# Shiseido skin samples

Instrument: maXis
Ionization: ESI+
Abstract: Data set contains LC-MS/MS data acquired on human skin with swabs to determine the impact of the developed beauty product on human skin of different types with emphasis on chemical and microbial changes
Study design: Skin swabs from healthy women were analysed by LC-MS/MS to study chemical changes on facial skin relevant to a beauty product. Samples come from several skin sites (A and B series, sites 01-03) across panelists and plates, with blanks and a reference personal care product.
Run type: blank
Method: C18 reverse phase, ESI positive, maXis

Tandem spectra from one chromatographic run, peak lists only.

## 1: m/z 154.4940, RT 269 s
VS 60-100%: 133.9797. S 25-60%: 95.0860; 109.1039; 113.9681. M 5-25%: 136.1805.

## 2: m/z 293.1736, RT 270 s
VS 60-100%: 293.1701. S 25-60%: 149.0979; 183.0978; 189.0476; 236.1436; 256.8847; 260.9160; 261.1249; 268.8953; 277.9163.

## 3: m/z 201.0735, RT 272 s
VS 60-100%: 201.0747. M 5-25%: 84.9636; 171.1078; 182.9802; 183.1349; 191.9424. W 0-5%: 170.0056.

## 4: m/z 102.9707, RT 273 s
VS 60-100%: 84.9596. M 5-25%: 82.9854; 84.9998; 97.0322; 100.0362; 102.9685.

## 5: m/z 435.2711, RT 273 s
VS 60-100%: 435.2746. S 25-60%: 433.2519. M 5-25%: 123.1141; 166.0914; 257.0716; 271.9227; 334.8459; 350.8566; 368.8734; 427.1565.

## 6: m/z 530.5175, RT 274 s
VS 60-100%: 271.9225; 498.4974; 507.5018. S 25-60%: 295.8766; 325.1643; 471.7451; 485.1382; 507.9931; 515.7479; 528.5209.

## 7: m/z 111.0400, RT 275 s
VS 60-100%: 88.0226; 100.0306; 105.0144; 106.0315. S 25-60%: 74.9787; 79.0256; 86.9998; 99.0055. M 5-25%: 92.9020.

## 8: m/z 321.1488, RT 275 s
VS 60-100%: 97.0303; 193.9463; 196.9153; 241.9389; 243.9360; 270.9241; 293.0183; 300.9062; 307.8813; 319.1903.

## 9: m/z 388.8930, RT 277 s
VS 60-100%: 350.8629; 388.8922. S 25-60%: 310.9149; 314.8530; 315.8529; 316.8512; 332.8645; 359.8781; 370.8846; 387.2060.

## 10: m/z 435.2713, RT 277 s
VS 60-100%: 435.2746. S 25-60%: 332.8545; 433.2505. M 5-25%: 245.1371; 347.1792; 349.9050; 357.9419; 387.8561; 399.8542; 415.4930.

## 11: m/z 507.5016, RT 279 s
VS 60-100%: 507.4981. S 25-60%: 498.4861. M 5-25%: 191.0357; 269.0998; 373.1492; 381.1108; 381.3560; 432.7975; 488.8227; 505.3008.

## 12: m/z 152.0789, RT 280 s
VS 60-100%: 108.0397; 111.1129; 115.0498; 129.0593; 138.0767; 150.0763; 152.0802. S 25-60%: 107.0852; 122.0516; 138.0242.

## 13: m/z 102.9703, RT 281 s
VS 60-100%: 84.9610. S 25-60%: 88.0216. M 5-25%: 79.0162; 79.0623.

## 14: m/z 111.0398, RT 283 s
VS 60-100%: 87.0052; 88.0233; 100.0327. S 25-60%: 79.0166; 91.0266; 97.0306. M 5-25%: 74.9750; 95.9819; 99.0125.

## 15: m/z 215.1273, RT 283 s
VS 60-100%: 105.0564; 200.9491. S 25-60%: 106.0552; 135.0550; 198.9558. M 5-25%: 207.9851.

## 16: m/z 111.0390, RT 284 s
VS 60-100%: 74.9776; 88.0238; 96.0073. M 5-25%: 81.9714; 82.0106; 90.9750; 99.1105; 108.9898.

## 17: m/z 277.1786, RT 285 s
VS 60-100%: 277.1768. M 5-25%: 194.9027; 203.9204; 221.9248; 230.9401; 233.8922; 248.9449; 249.9057; 257.9399; 266.9481.

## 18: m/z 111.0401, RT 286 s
VS 60-100%: 90.5273; 99.5313. M 5-25%: 77.9986; 98.5150; 100.0337.

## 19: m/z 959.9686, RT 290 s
VS 60-100%: 959.9791. M 5-25%: 177.0885; 326.2239; 471.1223; 472.1319; 492.7592; 606.7278; 665.7354; 724.9045; 797.6890.

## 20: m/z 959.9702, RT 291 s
VS 60-100%: 959.9601. M 5-25%: 191.0565; 283.0877; 425.1819; 575.3433; 700.6892; 869.2719. W 0-5%: 323.0621; 808.7968; 913.4702.

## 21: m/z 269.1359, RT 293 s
VS 60-100%: 269.1333. S 25-60%: 164.0822; 195.9243; 203.0408; 232.9282; 239.9372. M 5-25%: 173.9271; 227.0598; 252.9563; 253.0777.

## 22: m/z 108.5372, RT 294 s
VS 60-100%: 88.0229; 97.0287. S 25-60%: 81.0701; 90.9459. M 5-25%: 87.0051; 89.0252; 89.9577; 98.9309; 100.0291.

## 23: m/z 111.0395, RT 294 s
VS 60-100%: 74.9743; 79.0173; 88.0248; 96.8617; 97.0285; 111.0369. S 25-60%: 100.0335; 104.0387.

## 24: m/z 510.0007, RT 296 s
VS 60-100%: 507.4911. S 25-60%: 247.9339; 498.4898. M 5-25%: 236.9647; 269.9767; 320.9180; 321.9334; 507.9991; 508.2973; 508.4930.

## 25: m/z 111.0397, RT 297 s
VS 60-100%: 88.0242; 97.0285; 99.0128. S 25-60%: 77.9994; 93.0431; 101.0345; 108.0163.

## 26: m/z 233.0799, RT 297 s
VS 60-100%: 233.0804. M 5-25%: 95.0491; 139.1086; 188.9138; 210.1748; 213.9248; 216.0366; 218.0625. W 0-5%: 149.0048; 169.8394.

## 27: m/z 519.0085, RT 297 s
VS 60-100%: 507.4971. S 25-60%: 498.4921. M 5-25%: 295.2415; 321.9333; 416.2226; 455.7902; 489.4844; 511.2079; 517.2695; 517.3185.

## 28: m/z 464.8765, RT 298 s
VS 60-100%: 428.8516; 446.8585. S 25-60%: 223.0960; 338.8952; 386.8993; 392.8354; 411.8580; 430.8566; 463.2684; 464.8741.

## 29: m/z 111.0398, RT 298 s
VS 60-100%: 79.0189; 88.0238; 97.0272. M 5-25%: 74.9787; 87.0037; 100.0284.

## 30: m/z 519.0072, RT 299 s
VS 60-100%: 498.4981; 507.4989. S 25-60%: 507.9922. M 5-25%: 271.8732; 341.9319; 362.9169; 451.5161; 499.4823; 513.4973; 517.2835.

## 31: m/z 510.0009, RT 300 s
VS 60-100%: 507.4958. M 5-25%: 244.0848; 256.8857; 374.2537; 423.4815; 480.4908; 485.8150; 498.4948; 500.9859; 507.0424.

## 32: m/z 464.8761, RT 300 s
VS 60-100%: 446.8603. S 25-60%: 350.8847; 368.8899; 392.8187; 404.4781; 410.8337; 428.8456; 428.9769; 444.8204; 448.8637.

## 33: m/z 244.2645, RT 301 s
VS 60-100%: 244.2646. M 5-25%: 105.0363; 194.9177; 221.9255; 225.1456; 226.2486; 230.9284. W 0-5%: 204.9138.

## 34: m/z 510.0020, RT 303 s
VS 60-100%: 507.5006. S 25-60%: 498.4945. M 5-25%: 406.4361; 433.9326; 446.8453; 451.4835; 472.8327; 498.9923; 507.2433; 507.9996.

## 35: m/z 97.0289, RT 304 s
VS 60-100%: 88.9935.

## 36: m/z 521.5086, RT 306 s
VS 60-100%: 507.4981; 508.0027. S 25-60%: 480.4942; 498.4979; 513.9327; 519.3279. M 5-25%: 293.8767; 321.9299; 417.4993; 509.4986.

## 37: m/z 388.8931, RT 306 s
VS 60-100%: 388.8928. S 25-60%: 235.8586; 263.8800; 314.8488; 320.8347; 336.8460; 368.8757; 369.8882; 371.8647; 379.8347.

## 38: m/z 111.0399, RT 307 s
VS 60-100%: 88.0225; 97.0305. S 25-60%: 79.0171; 87.0033; 100.0335; 105.0145; 109.0360. M 5-25%: 90.0073.

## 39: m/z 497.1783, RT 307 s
VS 60-100%: 497.1800. M 5-25%: 95.0118; 239.1669; 247.0881; 285.0941; 313.8769; 329.0491; 434.1841; 459.8217; 495.0493.

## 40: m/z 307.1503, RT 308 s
VS 60-100%: 245.0701; 263.0791; 305.1605; 307.1494. S 25-60%: 227.0605; 291.1962. M 5-25%: 125.0909; 222.8836; 281.8917; 297.8999.

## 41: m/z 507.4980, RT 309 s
VS 60-100%: 498.4987; 507.5038. S 25-60%: 505.2740. M 5-25%: 238.8725; 317.1706; 320.8866; 438.8214; 487.1235; 498.3593; 505.3120.

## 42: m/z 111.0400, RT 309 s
VS 60-100%: 99.5318. S 25-60%: 87.6629; 88.0228; 90.5244; 98.5166. M 5-25%: 87.0036; 88.3906; 91.5224; 97.3300; 100.5662.

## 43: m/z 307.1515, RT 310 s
VS 60-100%: 263.0804; 305.1608. S 25-60%: 269.9202. M 5-25%: 176.9012; 177.1361; 230.9276; 256.1468; 268.9101; 281.1019; 288.1890.

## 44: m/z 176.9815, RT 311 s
VS 60-100%: 176.9777. M 5-25%: 146.0768; 149.0584; 162.0400; 174.9872. W 0-5%: 133.8434.

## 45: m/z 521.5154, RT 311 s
VS 60-100%: 498.4951; 507.4994. S 25-60%: 322.8822; 464.8053; 498.9873; 507.9927. M 5-25%: 194.9474; 449.9560; 454.9274; 494.2067.

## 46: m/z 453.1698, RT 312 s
VS 60-100%: 453.1660. M 5-25%: 101.0347; 175.9334; 259.1249; 266.9557; 269.1442; 280.9245; 299.8168; 334.1607; 444.2405.

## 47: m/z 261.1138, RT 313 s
VS 60-100%: 261.1129. M 5-25%: 115.0500; 176.9389; 194.9069; 203.9227; 206.9355; 227.1102; 237.9581; 243.0269; 250.9408.

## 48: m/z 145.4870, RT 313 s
VS 60-100%: 84.9571. S 25-60%: 122.0423; 125.9749. M 5-25%: 122.0149.

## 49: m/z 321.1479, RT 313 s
VS 60-100%: 263.0811; 321.1467. S 25-60%: 227.0619; 245.0681. M 5-25%: 125.0964; 245.0986; 249.9471; 264.0846; 281.0941; 306.9091.

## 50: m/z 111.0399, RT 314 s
VS 60-100%: 74.9746; 79.0199; 87.0074; 97.0299; 100.0321.

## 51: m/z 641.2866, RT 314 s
VS 60-100%: 641.2825. S 25-60%: 227.1268. M 5-25%: 209.0475; 245.0707; 263.0780; 386.6775; 388.8835; 429.3842; 471.2007; 639.3293.

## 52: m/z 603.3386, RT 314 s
VS 60-100%: 397.2220; 415.2316; 585.3243. S 25-60%: 227.1232; 245.1268; 340.3615; 393.9781; 397.2550; 567.3235; 568.3139.

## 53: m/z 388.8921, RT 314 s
VS 60-100%: 388.8965. S 25-60%: 234.9252; 271.0914; 274.8931; 281.8821; 354.8787; 368.8920; 370.1891; 370.8745; 386.8807.

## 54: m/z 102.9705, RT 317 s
VS 60-100%: 84.9606. S 25-60%: 102.9691. M 5-25%: 79.0142; 88.0254; 97.0330.

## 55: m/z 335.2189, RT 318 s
VS 60-100%: 335.2172. M 5-25%: 99.0810; 227.1432; 279.8759; 281.0646; 288.8970; 299.0072; 318.8810; 328.3944; 333.1997.

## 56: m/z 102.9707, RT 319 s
VS 60-100%: 84.9598. S 25-60%: 88.0236; 97.0287; 102.9721. M 5-25%: 79.0227; 100.0344. W 0-5%: 97.1004; 99.8837.

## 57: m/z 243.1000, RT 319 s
VS 60-100%: 243.0996. M 5-25%: 97.1021; 211.9540; 227.0644; 231.0447.

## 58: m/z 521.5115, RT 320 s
VS 60-100%: 498.4848; 507.5023. S 25-60%: 223.9327; 395.4876; 419.7586; 454.1078; 456.8129; 507.9962; 508.5032; 519.2971.

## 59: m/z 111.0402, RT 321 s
VS 60-100%: 88.0222. S 25-60%: 79.0179. M 5-25%: 74.9318; 87.0041; 91.0257; 97.0281; 99.0117; 100.0328.

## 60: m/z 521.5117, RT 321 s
VS 60-100%: 498.9905; 507.5043; 519.3250. S 25-60%: 232.9361; 330.8603; 387.9889; 455.8160; 498.4855. M 5-25%: 442.4954; 490.4738.

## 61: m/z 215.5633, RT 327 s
VS 60-100%: 105.0327. S 25-60%: 165.9559; 180.9463; 194.9439; 195.0440; 197.9843; 200.9440. M 5-25%: 120.0268; 178.9974; 184.0569.

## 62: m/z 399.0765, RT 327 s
VS 60-100%: 399.0731. S 25-60%: 160.9953; 217.2003; 241.0808; 245.8684; 330.9109; 332.8546; 367.3848; 368.3575; 389.1766.

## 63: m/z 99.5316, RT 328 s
VS 60-100%: 88.0227. S 25-60%: 79.0171; 97.0275. M 5-25%: 78.8744; 91.0281.

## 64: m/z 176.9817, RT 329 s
VS 60-100%: 176.9780. M 5-25%: 97.9919; 115.9965; 139.0162; 155.1428; 158.9658; 174.9842.

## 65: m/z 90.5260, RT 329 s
VS 60-100%: 88.0221. S 25-60%: 79.0157; 90.5273.

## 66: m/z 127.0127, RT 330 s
VS 60-100%: 89.9632; 118.0056. S 25-60%: 120.9803.

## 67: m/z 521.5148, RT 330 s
VS 60-100%: 507.4985. S 25-60%: 95.0085; 498.4902; 498.9972; 519.3262. M 5-25%: 212.9244; 442.7772; 453.9447; 489.4821; 508.0013.

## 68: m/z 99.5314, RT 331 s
VS 60-100%: 88.0228; 97.0288. S 25-60%: 79.0178. M 5-25%: 86.0901; 86.9969; 91.0257.

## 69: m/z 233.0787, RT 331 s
VS 60-100%: 233.0752. M 5-25%: 180.9635; 205.9176; 209.9552; 210.9465.

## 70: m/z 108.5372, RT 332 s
VS 60-100%: 87.0023; 89.9641. M 5-25%: 100.0024.

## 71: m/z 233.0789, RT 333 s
VS 60-100%: 233.0807. M 5-25%: 119.0067; 138.9957; 153.1043; 200.9435; 211.9517; 212.1094; 223.1104; 223.9380; 226.0354.

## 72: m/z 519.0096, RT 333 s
VS 60-100%: 149.0602; 498.4981; 507.5015; 517.3146. S 25-60%: 245.9349; 407.8141; 413.9424; 498.9904; 507.4680; 516.5071.

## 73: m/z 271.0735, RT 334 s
VS 60-100%: 271.0717. S 25-60%: 105.0344; 234.9464; 253.9109. M 5-25%: 106.0437; 200.9447; 236.0239; 240.9334; 252.9666; 267.0541.

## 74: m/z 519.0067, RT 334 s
VS 60-100%: 498.4912; 507.5000. S 25-60%: 254.9131; 507.9983; 517.3151. M 5-25%: 250.9240; 472.7684; 489.5694; 491.4720; 513.5011.

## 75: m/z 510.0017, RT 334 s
VS 60-100%: 507.4973. S 25-60%: 498.4943. M 5-25%: 255.0957; 321.2363; 388.8327; 451.4943; 487.4838; 499.4950; 507.2784; 508.0176.

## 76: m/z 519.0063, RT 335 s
VS 60-100%: 184.0734; 507.4966. S 25-60%: 149.0546; 498.9897; 517.0143; 517.2764; 517.3136. M 5-25%: 424.4777; 467.9639; 498.4987.

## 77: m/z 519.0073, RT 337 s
VS 60-100%: 507.5005. S 25-60%: 184.0716; 248.9236; 498.4962; 498.5146; 508.0086. M 5-25%: 185.0779; 335.0244; 393.4604; 446.8445.

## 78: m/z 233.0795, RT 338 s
VS 60-100%: 233.0755. M 5-25%: 187.9207; 198.9321; 205.0314; 209.9254; 215.9349; 227.9906. W 0-5%: 215.0202.

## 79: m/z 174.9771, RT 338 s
VS 60-100%: 174.9762. S 25-60%: 94.0592; 101.9823; 145.0728; 156.9666; 164.0818. M 5-25%: 115.9701; 146.9956; 153.9561.

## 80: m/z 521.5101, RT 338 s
VS 60-100%: 507.4987. S 25-60%: 253.1419; 498.4910. M 5-25%: 331.8831; 341.9126; 371.1789; 454.8096; 508.0021; 516.4835; 519.2953.

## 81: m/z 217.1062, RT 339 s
VS 60-100%: 217.1047. M 5-25%: 80.9498; 105.0735; 174.9813; 182.1058; 200.0331; 200.9334; 210.1083; 215.0211. W 0-5%: 212.0834.

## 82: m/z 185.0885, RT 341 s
VS 60-100%: 146.9415; 172.9682; 174.9913. S 25-60%: 112.9700; 113.0335; 125.9816; 134.9390; 156.9844; 175.9522.

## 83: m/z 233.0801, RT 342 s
VS 60-100%: 161.0726; 184.9445; 200.0616. S 25-60%: 112.9963; 189.0437; 198.9322; 220.1263.

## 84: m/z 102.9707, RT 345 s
VS 60-100%: 84.9605. S 25-60%: 90.0208; 102.9725.

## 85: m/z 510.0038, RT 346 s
VS 60-100%: 507.4937. S 25-60%: 498.4868. M 5-25%: 227.9237; 248.0539; 281.1303; 395.1495; 417.1145; 479.2227; 502.5060; 504.8424.

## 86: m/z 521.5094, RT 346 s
VS 60-100%: 498.4938; 507.4987. S 25-60%: 498.9964; 508.0128. M 5-25%: 123.0459; 184.0718; 286.8199; 499.6760; 516.4971; 519.2892.

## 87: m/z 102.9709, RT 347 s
VS 60-100%: 88.0222. S 25-60%: 84.9606; 90.5239; 97.0280. M 5-25%: 88.5249; 99.5354.

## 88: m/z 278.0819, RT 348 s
VS 60-100%: 278.0814. S 25-60%: 230.9272. M 5-25%: 85.0933; 105.0335; 123.1174; 160.9864; 197.0112; 222.8858; 260.9145; 267.9439.

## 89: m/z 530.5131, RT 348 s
VS 60-100%: 99.0675; 498.4948; 519.0132; 524.8211. S 25-60%: 261.1145; 361.2057; 364.7779; 391.8050; 443.0989; 507.4920.

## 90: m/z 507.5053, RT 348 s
VS 60-100%: 507.4984. S 25-60%: 446.1508. M 5-25%: 284.8569; 307.0912; 318.2170; 344.2851; 354.1752; 456.9473; 498.4902; 498.5276.

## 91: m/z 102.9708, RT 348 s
VS 60-100%: 84.9582. S 25-60%: 88.0250; 97.0263. M 5-25%: 80.0221; 86.0467; 86.9632.

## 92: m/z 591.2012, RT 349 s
VS 60-100%: 307.0938. M 5-25%: 109.1011; 308.0943; 323.1637; 325.1019; 395.2838; 403.7616; 475.3663; 589.3607. W 0-5%: 151.1021.

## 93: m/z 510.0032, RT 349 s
VS 60-100%: 507.4972. M 5-25%: 215.0182; 225.1470; 250.9174; 259.0428; 264.9977; 317.9963; 379.1485; 461.1372; 498.9956.

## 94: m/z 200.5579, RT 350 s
VS 60-100%: 105.0332. S 25-60%: 197.0037; 199.0264. M 5-25%: 158.9697; 164.9253.

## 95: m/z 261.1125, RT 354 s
VS 60-100%: 147.1164; 215.1213; 219.0096; 243.1274. S 25-60%: 227.0896; 249.2299; 249.7962; 249.8999; 252.1610; 253.9031.

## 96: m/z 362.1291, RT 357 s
VS 60-100%: 163.0764; 362.1264. S 25-60%: 105.0347. M 5-25%: 164.0771; 255.1252; 263.9154; 273.1513; 300.8876; 324.3847; 340.1973.

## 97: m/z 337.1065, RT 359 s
VS 60-100%: 337.1066. M 5-25%: 101.0211; 217.0800; 224.8853; 243.8556; 245.0787; 251.1196; 297.9041; 300.8914; 335.2090.

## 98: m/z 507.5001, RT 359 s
VS 60-100%: 498.4868. S 25-60%: 480.4794; 498.9952; 505.3262. M 5-25%: 280.8972; 317.9419; 370.4051; 430.1635; 484.2794; 504.3322.

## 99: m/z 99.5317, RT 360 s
VS 60-100%: 79.0185; 88.0251; 97.0293. M 5-25%: 87.9872.

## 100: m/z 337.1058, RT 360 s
VS 60-100%: 337.1068. M 5-25%: 213.8864; 247.1286; 258.8958; 273.8482; 284.6902; 306.9062; 308.9061; 335.1697; 335.2272.

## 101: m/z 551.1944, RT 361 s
VS 60-100%: 149.0595. S 25-60%: 193.0854. M 5-25%: 105.0206; 149.0861; 194.0875; 301.0949; 341.1021; 445.0043; 452.2605; 472.8222.

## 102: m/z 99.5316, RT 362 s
VS 60-100%: 88.0242. S 25-60%: 97.0298. M 5-25%: 79.0183; 80.9922.

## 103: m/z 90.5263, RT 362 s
VS 60-100%: 88.0233.

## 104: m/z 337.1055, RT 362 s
VS 60-100%: 337.1010. S 25-60%: 105.0330. M 5-25%: 247.1340; 289.8951; 291.8560; 292.8968; 306.9137; 308.9079; 318.9013; 335.1989.

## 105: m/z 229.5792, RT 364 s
VS 60-100%: 105.0337; 215.0227. S 25-60%: 209.0646. M 5-25%: 106.0405; 163.0758; 173.0485; 178.9986; 197.0105; 218.0690; 220.0333.

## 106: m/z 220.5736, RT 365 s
VS 60-100%: 105.0336; 215.0218. S 25-60%: 197.0120. M 5-25%: 106.0366; 160.9888; 163.0776; 179.0002; 209.0646; 216.0275; 218.0707.

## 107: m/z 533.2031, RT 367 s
VS 60-100%: 362.1286. S 25-60%: 163.0740; 503.1339. M 5-25%: 105.0335; 363.1332; 381.1024; 382.0968; 399.1118; 504.1427; 521.1533.

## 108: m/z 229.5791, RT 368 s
VS 60-100%: 105.0336; 215.0222. S 25-60%: 197.0133; 209.0656. M 5-25%: 160.9957; 163.0734; 178.9995; 218.0685. W 0-5%: 106.0392; 187.0998.

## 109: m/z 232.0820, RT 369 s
VS 60-100%: 105.0333; 215.0225. S 25-60%: 197.0105; 209.0651. M 5-25%: 106.0353; 160.9899; 163.0748; 179.0041; 218.0692; 221.0746.

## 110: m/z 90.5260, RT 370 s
VS 60-100%: 79.0167; 88.0253. S 25-60%: 81.5205.

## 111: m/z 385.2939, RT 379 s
VS 60-100%: 385.2917. W 0-5%: 199.9685; 251.9087; 262.9255; 272.8865; 313.1430; 328.1687; 350.8600; 368.8633; 373.8671.

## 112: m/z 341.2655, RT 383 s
VS 60-100%: 341.2672. S 25-60%: 109.0657; 316.2098; 331.3915; 331.8948. M 5-25%: 113.0960; 156.9999; 163.0740; 243.0900; 330.3866.

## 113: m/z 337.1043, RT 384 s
VS 60-100%: 337.1057. M 5-25%: 93.0766; 111.9993; 175.1311; 249.0763; 261.8677; 267.1219; 278.9320; 297.1191; 318.2554.

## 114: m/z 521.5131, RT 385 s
VS 60-100%: 498.4896; 507.4979. S 25-60%: 519.3299; 519.8314. M 5-25%: 89.0562; 95.0215; 325.1178; 407.6728; 480.4009; 507.9864.

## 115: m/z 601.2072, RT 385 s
VS 60-100%: 601.2097. M 5-25%: 233.0777; 261.1075; 334.8633; 338.0856; 383.7933; 388.8836; 420.3405; 426.7115; 498.3064.

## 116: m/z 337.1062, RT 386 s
VS 60-100%: 337.1067. M 5-25%: 146.0625; 163.1170; 165.1283; 238.8775; 266.8441; 302.8898; 307.1597; 330.1633; 335.2155.

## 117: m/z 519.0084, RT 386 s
VS 60-100%: 517.3685. S 25-60%: 498.4917; 507.5033. M 5-25%: 177.1114; 197.0040; 424.9778; 436.7763; 508.0006; 516.3252; 516.5090.

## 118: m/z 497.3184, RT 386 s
VS 60-100%: 409.1712; 497.3177. S 25-60%: 125.0961; 184.0730; 364.8600; 368.6859; 391.9553; 398.7904; 416.5024; 495.3401.
